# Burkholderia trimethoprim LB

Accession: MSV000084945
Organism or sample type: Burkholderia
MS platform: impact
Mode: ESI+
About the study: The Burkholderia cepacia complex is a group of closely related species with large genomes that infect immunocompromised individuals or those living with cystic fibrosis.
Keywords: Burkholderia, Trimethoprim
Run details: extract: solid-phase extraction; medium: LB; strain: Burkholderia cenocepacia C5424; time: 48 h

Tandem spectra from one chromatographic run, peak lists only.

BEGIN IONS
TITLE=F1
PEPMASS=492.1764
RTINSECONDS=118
232.061 999
229.154 358
70.065 103
283.105 88
233.064 84
136.075 76
230.157 59
234.056 39
263.139 32
144.992 30
END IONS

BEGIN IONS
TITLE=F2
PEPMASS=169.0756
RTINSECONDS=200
169.075 999
115.054 166
END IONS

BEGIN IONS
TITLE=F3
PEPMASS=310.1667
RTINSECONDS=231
310.165 999
183.090 152
245.127 131
211.143 108
289.178 25
246.130 21
184.093 20
212.146 14
244.164 13
281.145 13
END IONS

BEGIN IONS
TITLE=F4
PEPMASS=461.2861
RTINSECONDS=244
229.154 999
70.065 271
110.071 221
157.097 148
461.287 126
251.150 124
230.158 109
223.155 76
205.100 72
178.134 49
END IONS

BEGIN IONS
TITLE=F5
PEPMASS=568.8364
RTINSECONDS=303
230.113 999
568.838 428
226.118 180
70.065 160
468.246 146
339.203 105
231.116 104
213.087 85
129.102 58
133.060 46
END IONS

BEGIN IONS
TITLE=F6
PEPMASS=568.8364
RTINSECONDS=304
230.113 999
568.838 423
226.119 178
70.065 157
468.246 145
231.116 107
339.203 102
213.087 90
129.102 54
133.060 45
END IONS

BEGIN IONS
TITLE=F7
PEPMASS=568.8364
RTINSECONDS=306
230.113 999
568.838 392
226.118 175
70.065 158
468.246 139
231.116 106
339.203 99
213.087 88
129.102 58
133.060 47
END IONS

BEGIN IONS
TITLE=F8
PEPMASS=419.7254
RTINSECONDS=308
230.113 999
70.065 425
155.081 237
217.133 149
365.218 141
183.149 119
231.116 105
245.128 104
213.087 90
337.223 78
END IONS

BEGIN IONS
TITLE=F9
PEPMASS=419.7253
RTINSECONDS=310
230.113 999
70.065 420
155.081 247
365.218 157
217.133 156
183.149 117
231.116 103
245.128 98
213.087 87
337.223 76
END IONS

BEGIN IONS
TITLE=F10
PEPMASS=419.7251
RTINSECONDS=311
230.113 999
70.065 459
155.081 266
365.218 164
217.133 156
183.149 125
231.116 103
245.128 98
213.087 86
337.223 74
END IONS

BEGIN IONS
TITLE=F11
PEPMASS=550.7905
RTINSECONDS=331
230.113 999
70.064 294
136.075 160
439.195 143
337.223 132
263.138 125
231.116 119
155.081 114
183.149 107
235.144 106
END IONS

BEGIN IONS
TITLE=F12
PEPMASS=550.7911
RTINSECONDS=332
230.113 999
70.064 262
439.194 170
136.075 169
337.223 133
155.081 128
183.149 118
235.144 115
217.133 107
231.116 104
END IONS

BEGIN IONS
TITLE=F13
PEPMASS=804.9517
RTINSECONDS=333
229.154 999
530.297 827
531.300 237
155.081 150
230.157 127
302.149 82
376.223 63
532.304 46
127.086 42
70.064 42
END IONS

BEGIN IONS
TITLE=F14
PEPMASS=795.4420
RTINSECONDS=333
229.154 999
530.297 630
531.300 185
155.081 131
230.157 122
302.149 80
376.224 63
532.303 36
127.086 35
120.080 29
END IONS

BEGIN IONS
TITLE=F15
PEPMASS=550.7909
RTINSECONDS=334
230.113 999
70.065 298
136.075 173
337.223 142
155.081 140
439.196 127
235.144 121
183.149 110
550.791 109
263.138 104
END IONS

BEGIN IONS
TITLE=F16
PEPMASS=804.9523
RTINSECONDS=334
229.154 999
530.297 942
531.301 282
155.081 157
230.157 123
302.150 93
376.223 84
308.197 49
532.304 44
127.086 41
END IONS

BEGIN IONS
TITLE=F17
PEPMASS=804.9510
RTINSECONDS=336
229.154 999
530.298 786
531.301 238
155.081 138
230.157 103
302.150 84
376.224 74
532.300 51
427.254 37
120.080 34
END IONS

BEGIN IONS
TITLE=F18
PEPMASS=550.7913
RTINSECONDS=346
230.113 999
70.065 255
136.075 179
337.223 137
183.148 136
155.081 132
263.138 114
235.144 109
231.116 107
217.133 100
END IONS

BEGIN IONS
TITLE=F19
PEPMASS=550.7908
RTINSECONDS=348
230.113 999
70.065 252
136.075 162
337.223 140
155.081 131
183.149 122
235.144 114
263.139 111
231.116 95
217.133 92
END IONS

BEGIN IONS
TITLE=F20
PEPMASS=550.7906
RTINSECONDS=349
230.113 999
70.065 258
136.075 150
337.223 142
263.139 119
183.149 114
155.081 107
235.143 106
231.116 105
217.133 97
END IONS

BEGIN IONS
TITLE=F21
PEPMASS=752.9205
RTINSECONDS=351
215.138 999
653.362 612
752.922 422
340.161 306
654.365 219
453.245 188
226.118 168
316.187 142
70.065 121
216.141 107
END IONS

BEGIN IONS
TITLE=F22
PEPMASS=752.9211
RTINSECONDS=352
215.138 999
653.362 707
752.921 475
340.161 339
453.246 242
654.365 231
226.118 144
316.187 143
216.142 125
638.351 105
END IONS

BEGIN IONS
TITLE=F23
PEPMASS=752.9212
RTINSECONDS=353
215.138 999
653.362 613
752.923 393
340.161 349
453.246 238
654.365 204
226.118 181
316.186 138
216.141 122
70.065 110
END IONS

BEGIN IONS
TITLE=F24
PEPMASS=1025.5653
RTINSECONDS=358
1025.567 999
583.324 496
827.430 444
828.433 201
455.265 189
584.327 158
342.180 135
781.461 111
245.113 90
472.292 66
END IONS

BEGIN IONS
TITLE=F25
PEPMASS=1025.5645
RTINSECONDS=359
1025.569 999
583.324 549
827.431 495
828.434 218
455.265 196
584.327 175
342.181 138
781.462 129
245.113 91
682.393 70
END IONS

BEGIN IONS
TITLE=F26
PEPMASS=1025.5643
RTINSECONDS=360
1025.568 999
583.324 553
827.430 506
828.433 224
455.265 204
584.327 172
342.181 138
781.461 133
245.113 89
682.392 72
END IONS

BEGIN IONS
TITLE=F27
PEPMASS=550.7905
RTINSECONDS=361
230.113 999
70.065 248
136.075 158
337.223 156
183.149 137
235.144 121
155.081 121
263.138 119
419.726 105
231.116 103
END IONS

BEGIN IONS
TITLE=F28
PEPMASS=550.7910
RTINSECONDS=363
230.113 999
70.065 230
337.223 163
136.075 153
183.149 126
419.726 122
263.138 120
235.143 116
155.081 115
550.792 108
END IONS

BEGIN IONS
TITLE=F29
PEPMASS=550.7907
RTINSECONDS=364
230.113 999
70.065 240
337.223 161
136.075 153
183.148 135
419.726 122
263.138 117
235.143 115
550.792 115
155.081 113
END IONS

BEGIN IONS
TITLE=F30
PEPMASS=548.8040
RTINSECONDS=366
230.113 999
70.065 231
337.223 155
136.075 150
419.726 122
263.139 120
235.144 116
155.081 113
183.149 113
217.133 96
END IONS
